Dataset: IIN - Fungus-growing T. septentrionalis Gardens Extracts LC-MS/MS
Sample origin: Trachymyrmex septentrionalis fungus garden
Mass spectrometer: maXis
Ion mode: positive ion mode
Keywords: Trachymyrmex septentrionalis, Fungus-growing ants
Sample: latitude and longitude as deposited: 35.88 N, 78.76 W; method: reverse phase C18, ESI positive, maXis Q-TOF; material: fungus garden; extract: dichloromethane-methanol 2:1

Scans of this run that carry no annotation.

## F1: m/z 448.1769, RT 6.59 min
448.179	100
446.371	6
405.190	13
404.190	38
390.424	6
378.157	5
260.005	6
233.114	9
220.990	6
218.148	5
217.125	5
211.157	5
168.134	6
142.080	6
127.077	7
124.075	7
123.115	6
95.087	8

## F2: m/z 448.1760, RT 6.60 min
448.176	100
439.046	4
432.319	6
405.187	9
404.187	64
317.226	4
232.045	6
219.112	4
208.129	4
199.147	5
191.152	4
189.133	4
179.014	4
167.995	4
157.012	5
155.020	4
141.072	4
121.068	4

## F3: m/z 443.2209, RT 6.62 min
441.338	11
440.321	8
398.306	8
383.213	17
382.209	14
360.200	8
343.205	18
273.066	12
272.059	61
265.156	8
228.070	17
210.058	20
184.044	12
156.021	13
155.017	100
121.064	10
119.061	28
100.046	12

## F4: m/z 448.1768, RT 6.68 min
448.173	100
406.180	3
405.188	13
404.185	50
394.097	2
364.207	2
300.048	3
259.029	2
251.209	2
236.128	3
232.041	3
227.109	2
199.115	5
191.147	7
173.129	6
167.991	4
155.016	3
131.088	3

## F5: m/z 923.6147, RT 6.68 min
625.353	3
470.291	2
448.178	3
343.219	3
342.212	15
341.209	73
325.204	2
324.201	21
323.198	100
301.211	3

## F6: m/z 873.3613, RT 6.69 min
450.175	9
449.178	27
448.174	100
447.155	2
405.186	3
404.185	15

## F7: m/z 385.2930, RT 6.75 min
385.292	100
383.353	2
325.332	2
324.327	14
315.161	2
266.244	2
233.136	2
233.097	2
215.087	5
214.105	2
191.176	2
187.115	2
173.133	3
167.104	2
136.062	2
133.099	3
129.068	2
117.066	3

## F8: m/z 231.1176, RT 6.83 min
231.116	14
229.099	26
228.093	11
217.155	9
217.097	30
216.091	100
215.086	68
205.096	7
200.091	8
199.107	6
190.104	8
175.097	7
161.121	7
153.071	12
151.018	9
143.091	11
134.044	9
115.051	7

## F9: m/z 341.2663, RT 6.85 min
341.264	62
325.210	15
323.199	11
265.159	35
258.184	37
223.110	7
209.094	7
192.145	7
191.142	100
180.106	7
168.994	7
167.996	42
151.032	10
145.102	13
143.083	7
133.062	10
131.083	10
109.103	7

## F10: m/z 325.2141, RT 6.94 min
325.209	58
323.244	100
308.293	21
308.204	17
280.206	17
272.252	17
207.109	17
203.188	18
191.182	21
186.221	17
185.132	15
177.161	16
167.995	17
149.122	19
115.115	15
111.122	22
109.103	16
95.095	19

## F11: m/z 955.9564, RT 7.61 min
659.287	3
640.312	2
639.313	8
638.307	33
637.302	100
582.243	7
581.241	23
525.175	2

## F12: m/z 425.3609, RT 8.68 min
425.360	100
409.338	3
406.410	3
378.316	3
316.085	4
314.190	3
312.325	5
263.121	4
261.170	3
260.151	4
258.139	3
257.224	3
193.103	3
171.112	3
167.994	5
136.091	3
135.115	3
105.069	4

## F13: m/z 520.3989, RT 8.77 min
520.398	35
518.459	6
409.276	5
408.268	10
296.150	19
278.141	18
251.151	9
250.144	100
232.133	9
209.118	16
191.109	28
190.122	18
169.002	6
167.996	6
149.097	16
145.102	4
131.088	5
121.068	4

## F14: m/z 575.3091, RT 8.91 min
575.307	17
364.354	2
363.175	3
345.217	4
344.212	23
343.206	100
266.164	25
265.159	92
245.116	3
237.165	2
235.113	2
234.116	6
233.111	67
209.097	2
151.033	5

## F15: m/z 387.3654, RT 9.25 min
385.332	93
385.277	63
372.268	73
367.279	61
316.201	71
308.285	64
304.269	97
302.186	90
300.231	70
262.170	61
246.146	63
219.183	100
214.175	66
177.126	59
161.097	92
145.101	61
109.101	61
95.111	63

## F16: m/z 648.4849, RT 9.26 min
648.479	38
645.464	16
509.450	28
490.353	23
462.285	16
434.295	25
406.218	52
378.226	100
322.165	58
304.156	64
303.238	18
286.146	98
257.233	16
245.120	28
226.124	24
217.122	29
190.124	36
176.106	18

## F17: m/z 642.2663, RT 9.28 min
476.283	8
475.278	33
332.955	2
310.303	3
309.297	20
308.293	100
296.190	3
295.313	2
257.221	3
226.220	5
212.202	2
187.147	3
179.187	2
167.995	8
142.122	4
140.107	3
128.107	5
114.091	3

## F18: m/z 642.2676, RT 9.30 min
640.436	3
639.434	2
477.276	4
476.283	9
475.277	20
311.327	2
309.299	25
308.294	100
257.230	3
211.059	3
210.182	2
193.047	3
177.088	2
173.134	3
171.009	4
167.994	6
142.122	4
131.084	4

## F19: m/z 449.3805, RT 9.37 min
449.382	100
447.366	55
399.405	12
398.380	6
397.378	8
259.244	6
247.241	7
233.227	11
205.197	10
177.167	7
175.151	11
167.992	8
163.147	23
137.130	11
135.116	13
109.103	22
105.068	6
97.104	8

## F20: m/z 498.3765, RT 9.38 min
498.375	9
496.455	10
496.358	7
241.106	27
224.157	7
208.121	29
207.119	100
207.093	7
163.056	9
138.047	11
137.043	50
133.104	7
130.076	7
129.071	40
109.101	8
106.039	8
105.035	7
95.088	6

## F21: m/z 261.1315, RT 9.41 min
261.133	100
246.107	4
222.754	7
222.127	5
220.128	8
217.136	6
207.149	4
192.878	5
184.105	3
168.074	5
160.090	5
153.069	4
149.128	6
135.090	5
97.044	12

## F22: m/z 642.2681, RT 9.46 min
477.283	4
476.287	5
475.282	27
431.213	3
385.323	6
384.328	12
332.963	3
309.296	20
308.293	100
259.244	10
257.232	4
253.119	3
247.073	7
189.164	4
173.135	4
167.993	12
135.081	3
95.087	4

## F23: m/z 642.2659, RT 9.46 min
639.463	4
476.283	11
475.280	29
431.225	5
385.333	4
384.325	7
310.304	3
309.298	27
308.294	100
259.241	5
241.192	3
212.200	5
191.005	4
182.151	4
167.996	8
156.136	5
142.124	4
123.119	3

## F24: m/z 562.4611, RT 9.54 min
559.387	26
449.375	17
377.189	55
296.202	16
282.273	32
252.047	15
251.119	13
251.046	100
195.030	13
189.167	18
183.115	17
175.149	20
155.087	16
123.084	14
119.087	27
115.057	32
105.073	14
95.098	16

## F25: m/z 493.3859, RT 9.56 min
493.380	100
491.443	12
490.467	16
490.414	11
460.434	10
447.365	9
383.212	8
382.263	18
381.262	62
372.363	8
318.794	9
316.796	9
309.255	9
263.235	10
238.220	9
223.102	10
205.105	8
157.099	9

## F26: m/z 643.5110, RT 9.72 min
497.381	12
338.233	6
337.234	29
308.289	3
265.182	3
249.151	4
209.148	4
194.122	6
193.121	30
179.101	4
178.122	3
178.091	4
177.089	100
175.109	2
173.134	5
169.118	2
137.013	3
119.088	3

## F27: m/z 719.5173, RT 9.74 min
719.515	100
717.467	14
594.379	24
593.380	46
580.383	11
579.366	21
523.474	12
467.236	11
454.227	30
453.224	53
453.184	10
328.084	9
327.079	50
239.237	10
223.163	11
195.004	23
187.149	9
109.103	16

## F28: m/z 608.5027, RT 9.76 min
362.348	5
327.315	11
326.305	41
322.136	5
310.309	20
309.301	12
308.347	6
308.294	35
257.221	6
256.219	5
255.211	18
238.219	4
186.138	5
185.130	13
174.138	21
173.134	100
133.102	4
123.122	5

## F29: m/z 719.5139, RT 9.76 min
719.522	100
717.508	19
717.453	23
593.384	70
579.358	33
577.521	17
467.237	37
453.220	57
329.273	18
328.092	26
328.052	16
327.080	81
308.296	51
251.050	19
243.183	16
195.004	85
141.168	16
115.053	16

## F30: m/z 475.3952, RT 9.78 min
475.402	100
473.390	27
426.416	20
423.405	26
338.286	17
315.307	22
259.234	16
233.224	25
205.101	25
203.173	16
195.113	19
191.094	21
188.149	17
177.164	31
176.063	18
149.131	18
137.140	17
123.115	24

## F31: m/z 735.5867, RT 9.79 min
735.577	10
732.426	8
652.521	7
651.516	23
607.347	5
577.467	6
539.400	12
522.401	10
521.391	31
468.235	6
409.268	23
392.262	11
391.258	100
279.140	11
164.111	16
163.116	12
117.074	7
109.108	6

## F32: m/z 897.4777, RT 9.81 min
731.420	10
676.357	33
675.461	9
675.353	33
620.284	19
619.288	53
565.237	12
564.234	20
563.227	100
513.255	8
471.237	11
415.178	20
223.039	9
219.174	8
213.090	8
164.119	11
163.113	12
149.061	13

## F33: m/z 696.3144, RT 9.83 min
694.527	5
693.544	5
552.532	4
551.505	7
531.313	4
530.337	7
529.328	20
524.475	4
523.475	7
363.344	23
362.343	100
299.256	4
280.264	5
245.225	4
237.090	3
175.127	4
117.071	3
100.113	3

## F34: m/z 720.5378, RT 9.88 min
720.537	100
609.417	12
608.417	32
594.388	8
593.380	16
579.367	12
551.512	7
497.281	6
496.289	19
453.218	6
452.305	5
437.274	6
436.260	6
327.084	7
324.143	7
278.138	12
260.134	5
195.001	6

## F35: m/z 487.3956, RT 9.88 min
487.399	100
485.377	28
439.425	11
400.310	10
397.295	10
327.311	11
260.240	11
236.984	15
205.197	16
191.178	10
179.093	10
176.065	12
173.135	18
167.992	11
158.960	10
149.047	13
121.094	16
119.107	11

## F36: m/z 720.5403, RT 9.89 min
720.535	100
609.425	27
608.418	38
593.373	26
580.375	7
579.365	18
548.393	20
523.466	7
496.303	17
468.236	8
453.216	12
436.285	8
390.250	8
327.079	14
278.135	11
234.144	9
232.145	9
195.006	17

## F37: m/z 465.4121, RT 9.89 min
465.411	100
463.398	42
438.399	13
422.438	42
340.359	68
335.067	12
315.313	16
269.201	14
233.223	12
179.186	15
167.993	35
163.147	17
151.153	12
149.131	25
137.130	21
111.120	16
98.986	12
97.103	12

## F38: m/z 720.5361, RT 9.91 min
720.537	100
717.568	18
609.410	17
608.413	48
593.371	29
581.352	13
579.362	13
496.299	24
467.236	22
453.306	15
390.262	13
324.135	17
309.308	25
278.135	24
260.127	15
259.251	14
195.005	33
173.130	23

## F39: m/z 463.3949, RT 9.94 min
463.391	100
461.383	13
460.452	10
447.358	10
411.399	15
384.319	13
363.293	7
340.360	11
301.296	9
247.245	8
179.189	9
149.187	7
149.136	15
123.115	10
121.104	9
120.148	7
109.100	7
107.087	8

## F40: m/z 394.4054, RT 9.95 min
394.406	100
392.340	4
392.252	4
340.361	4
322.322	4
314.349	5
312.330	6
298.255	3
274.032	4
271.975	3
255.212	4
207.073	3
200.195	3
200.150	2
189.120	3
130.160	14
126.092	3
113.085	5

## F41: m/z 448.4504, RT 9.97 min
448.452	100
446.424	25
379.333	14
366.385	15
366.245	14
350.286	15
331.347	16
310.180	16
280.175	14
195.116	14
191.196	16
150.133	14
149.131	25
142.004	14
135.117	19
121.100	20
97.064	13
95.088	13

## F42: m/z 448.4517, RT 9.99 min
448.451	100
446.462	12
446.437	8
445.443	8
399.399	16
391.212	8
366.377	17
366.235	10
205.192	9
167.994	14
142.117	12
135.118	8
114.127	9
114.091	13
111.114	12
109.103	10
107.093	8
100.075	16

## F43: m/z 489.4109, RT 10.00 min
489.412	100
487.390	24
361.297	13
338.240	10
261.165	11
243.209	12
231.212	9
223.150	12
217.187	13
203.094	9
189.162	10
177.162	13
177.079	9
150.048	9
135.111	10
123.118	17
117.071	10
115.016	10

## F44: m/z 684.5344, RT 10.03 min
684.535	10
386.333	7
385.331	31
384.327	100
302.244	6
285.227	3
260.248	7
259.242	46
257.229	13
241.074	3
221.049	4
179.068	3
177.164	5
163.150	10
149.134	23
135.117	23
123.119	7
109.103	5

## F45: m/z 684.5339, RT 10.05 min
684.532	16
681.514	4
402.353	4
386.334	7
385.325	24
384.325	100
260.246	6
259.242	51
257.226	13
204.184	5
178.168	5
175.146	7
163.151	9
149.135	23
147.118	5
135.117	11
109.103	4
107.089	5

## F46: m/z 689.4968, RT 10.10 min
689.495	100
687.517	12
686.803	11
659.445	9
579.368	10
578.375	10
577.379	27
551.513	19
467.254	12
465.231	12
387.346	30
386.344	13
384.322	15
285.221	10
268.255	11
267.118	10
182.121	9
168.000	9

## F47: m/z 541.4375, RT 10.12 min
541.435	100
539.408	23
538.462	16
501.404	24
500.392	17
499.398	20
402.288	32
401.279	83
328.230	13
310.313	18
282.320	15
282.276	18
261.123	60
177.166	19
175.016	31
167.992	25
120.965	25
100.073	13

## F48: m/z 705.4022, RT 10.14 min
705.409	100
703.570	6
703.513	5
703.481	5
663.414	5
433.151	4
390.366	4
363.336	8
362.344	14
350.163	5
252.154	4
243.113	4
199.149	5
195.006	6
188.973	4
121.099	4
119.957	5
119.093	5

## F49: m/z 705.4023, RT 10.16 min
705.404	100
703.585	4
703.534	7
703.498	6
499.263	4
424.376	4
406.309	10
362.340	11
350.166	4
334.309	5
322.164	9
312.198	4
280.267	5
195.005	9
189.130	4
189.109	5
184.170	5
123.122	4

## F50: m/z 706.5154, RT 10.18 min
706.518	100
704.551	6
703.532	3
591.390	2
463.287	2
462.283	3
434.293	5
406.313	4
364.366	2
362.345	4
351.158	2
350.165	6
323.169	3
322.165	9
305.163	3
304.154	2
286.146	6
190.134	3

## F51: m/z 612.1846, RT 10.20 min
415.042	7
400.994	8
369.338	15
355.068	20
311.325	18
310.311	100
299.260	23
299.067	11
285.013	8
282.057	6
266.999	21
255.206	6
239.096	10
231.078	6
221.085	7
173.132	10
149.046	10
123.121	7

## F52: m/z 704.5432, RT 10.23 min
704.542	24
546.415	17
463.282	19
462.284	54
435.290	23
434.291	38
362.342	30
351.161	14
350.161	63
332.292	19
323.168	14
322.166	100
305.156	24
304.159	65
286.142	84
263.131	14
245.118	24
190.124	30

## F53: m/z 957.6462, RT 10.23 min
957.645	100
775.483	2
737.498	3
715.425	5
705.533	2
693.443	3
686.421	3
647.347	3
646.336	3
645.337	6
645.275	3
589.327	3
493.412	2
481.263	2
395.302	3
361.665	3
331.152	4
293.019	3

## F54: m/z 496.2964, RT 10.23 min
494.467	26
494.431	25
462.312	22
459.299	25
456.065	20
369.321	24
299.258	50
293.017	46
281.995	26
256.004	19
255.009	23
238.984	26
236.993	100
221.001	25
220.972	20
218.979	29
160.973	20
97.032	20

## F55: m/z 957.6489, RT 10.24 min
957.643	100
953.919	2
716.449	2
715.431	3
647.389	3
646.365	3
645.347	10
487.023	2
483.312	3
375.179	2
370.348	3
300.269	3
255.217	2
225.123	3
224.999	3
187.139	2
170.967	2
123.078	3

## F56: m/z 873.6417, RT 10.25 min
873.640	100
871.659	4
871.040	3
764.507	3
756.617	4
643.615	4
629.878	3
593.282	3
447.191	3
431.293	3
408.230	4
362.338	3
339.157	3
266.927	4
234.106	3
211.969	4
194.925	3
170.969	3

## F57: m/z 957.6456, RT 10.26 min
957.645	100
854.519	2
825.547	2
716.438	3
715.416	3
645.351	10
532.383	2
503.367	3
487.957	3
369.344	2
358.265	2
349.145	3
300.252	2
297.024	3
263.102	4
219.101	2
193.111	3
131.082	3

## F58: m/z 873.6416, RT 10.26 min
873.643	100
809.565	7
806.544	7
801.547	6
786.044	9
775.636	6
615.375	6
580.421	6
522.305	6
517.075	6
459.256	6
427.255	6
342.269	7
268.130	7
266.902	8
121.099	10
119.088	7
117.074	10

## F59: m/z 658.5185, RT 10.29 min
656.553	40
656.475	7
655.549	100
488.364	8
445.272	14
392.306	9
377.289	8
364.363	14
343.189	7
336.361	6
333.153	12
311.330	7
237.148	6
225.122	5
221.154	10
203.130	7
184.053	6
165.089	13

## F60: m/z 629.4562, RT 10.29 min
629.450	100
627.445	12
626.328	5
589.421	10
362.359	5
309.118	5
283.265	4
220.211	5
207.027	6
168.994	5
161.136	5
156.980	6
147.116	5
143.084	6
110.071	6
109.101	5
100.114	5
98.984	6

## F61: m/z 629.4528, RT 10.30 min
629.454	100
626.468	5
589.434	5
541.494	4
460.944	3
449.272	4
357.028	3
327.224	3
320.225	3
278.246	3
265.190	3
233.149	3
233.110	3
231.080	5
226.211	3
205.161	5
173.132	3
110.061	4

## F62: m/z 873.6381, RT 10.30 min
873.645	100
839.518	6
813.644	6
804.525	7
790.033	6
748.419	6
490.365	8
479.418	6
478.358	8
438.301	7
415.206	7
361.331	8
331.254	7
310.299	7
310.221	8
213.114	6
170.094	8
112.113	10

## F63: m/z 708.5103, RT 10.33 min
706.525	8
705.504	7
705.400	7
664.461	24
663.456	42
610.416	4
609.393	8
608.396	23
607.394	81
553.344	9
552.332	33
551.329	100
497.263	6
496.270	37
495.265	86
439.204	22
383.146	5
362.343	6

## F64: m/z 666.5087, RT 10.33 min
664.446	7
663.443	14
608.398	19
607.384	34
553.336	18
552.329	34
551.325	66
496.263	74
495.261	100
440.204	16
439.202	47
383.148	12
304.230	11
303.230	23
257.226	27
193.119	6
149.133	10
137.130	6

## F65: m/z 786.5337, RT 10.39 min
784.131	9
783.301	6
719.471	6
664.440	7
608.397	8
607.393	22
552.339	32
551.328	24
496.276	10
495.268	18
442.310	6
439.159	6
361.175	7
293.069	6
286.162	9
125.084	41
124.087	100
123.090	17

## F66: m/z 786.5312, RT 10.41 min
784.552	13
783.587	24
665.445	14
663.445	23
629.459	18
613.658	14
608.392	16
607.405	13
551.334	27
363.166	24
362.178	19
265.157	19
228.884	13
225.040	13
153.075	13
125.077	20
124.088	100
123.098	23

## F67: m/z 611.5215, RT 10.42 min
611.522	100
609.753	4
608.538	5
608.488	8
571.039	4
567.387	4
311.320	5
309.300	5
308.295	10
299.060	4
285.301	5
240.230	5
231.079	7
221.084	4
220.189	4
175.027	5
147.119	4
128.108	4

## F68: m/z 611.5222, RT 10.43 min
611.516	100
609.507	13
609.362	6
588.873	5
568.510	5
565.421	4
565.200	5
531.335	5
447.311	5
381.278	4
339.344	5
310.312	7
309.293	5
209.132	5
181.140	5
149.042	5
121.102	5
115.961	4

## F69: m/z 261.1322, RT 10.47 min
259.189	68
259.168	81
244.106	75
240.870	66
230.864	88
216.147	100
184.098	87
176.110	81
160.069	86
156.084	65
149.128	38

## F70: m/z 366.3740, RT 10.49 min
366.372	30
341.875	7
339.267	8
338.397	5
336.103	11
324.221	5
285.299	22
284.298	100
265.249	5
192.995	5
184.998	11
144.141	8
139.004	9
117.946	7

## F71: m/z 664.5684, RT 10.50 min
661.528	12
661.471	10
607.392	13
551.340	32
495.268	28
366.359	13
365.361	33
364.357	100
362.350	14
360.341	10
303.243	10
302.225	10
301.214	13
278.263	10
263.237	11
173.131	24
167.148	11
117.091	10

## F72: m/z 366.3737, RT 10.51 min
366.377	10
364.365	11
285.294	28
285.228	5
284.297	100
265.133	5
231.973	5
221.127	9
199.969	7

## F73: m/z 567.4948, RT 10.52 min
567.494	100
565.441	12
527.430	9
526.405	9
386.310	7
347.253	8
337.327	23
310.307	9
309.303	16
296.287	7
287.135	7
282.277	17
266.260	8
203.145	10
170.154	8
167.991	7
157.144	8
125.098	11

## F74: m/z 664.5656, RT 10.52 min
662.502	9
551.329	6
495.265	18
439.220	6
382.367	10
365.363	24
364.356	100
326.212	7
301.212	6
259.240	8
258.241	6
257.223	6
255.213	9
245.142	6
173.137	12
159.120	11
133.098	10
118.070	7
